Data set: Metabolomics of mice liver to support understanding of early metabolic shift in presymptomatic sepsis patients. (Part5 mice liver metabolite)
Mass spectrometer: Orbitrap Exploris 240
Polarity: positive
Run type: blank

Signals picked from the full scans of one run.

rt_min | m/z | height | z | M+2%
12.63 | 337.932 | 6.3e4 | - | -
12.63 | 672.411 | 4.9e4 | - | -
12.63 | 181.987 | 4.8e4 | - | -
12.64 | 315.134 | 7.5e4 | - | -
12.64 | 233.175 | 6.3e4 | - | -
12.64 | 632.277 | 6.3e4 | - | -
12.64 | 129.048 | 6.0e4 | - | -
12.65 | 87.077 | 2.5e5 | - | -
12.65 | 206.089 | 9.9e4 | - | -
12.65 | 491.309 | 8.1e4 | - | -
12.65 | 85.101 | 7.6e4 | - | -
12.65 | 529.332 | 7.0e4 | - | -
12.65 | 207.159 | 5.8e4 | - | -
12.65 | 304.942 | 5.4e4 | - | -
12.65 | 549.508 | 4.9e4 | - | -
12.66 | 99.080 | 8.0e4 | - | -
12.66 | 96.044 | 7.2e4 | - | -
12.66 | 587.868 | 7.2e4 | - | -
12.66 | 246.863 | 6.6e4 | - | -
12.66 | 384.838 | 5.8e4 | - | -
12.66 | 760.464 | 5.2e4 | - | -
12.67 | 672.526 | 2.2e5 | 1 | -
12.67 | 127.075 | 8.2e4 | - | -
12.67 | 467.301 | 7.5e4 | - | -
12.67 | 119.086 | 6.5e4 | - | -
12.67 | 152.969 | 6.4e4 | - | -
12.67 | 142.086 | 6.2e4 | - | -
12.67 | 230.890 | 5.2e4 | - | -
12.67 | 184.144 | 5.1e4 | - | -
12.68 | 670.233 | 6.4e4 | - | -
12.68 | 397.272 | 6.0e4 | - | -
12.68 | 361.222 | 5.7e4 | - | -
12.70 | 331.889 | 6.9e4 | - | -
12.70 | 193.159 | 6.9e4 | - | -
12.70 | 563.466 | 5.2e4 | - | -
12.70 | 253.946 | 4.7e4 | - | -
12.71 | 628.499 | 2.9e5 | 1 | -
12.71 | 253.142 | 7.6e4 | - | -
12.71 | 347.125 | 5.5e4 | - | -
12.72 | 230.183 | 6.8e4 | - | -
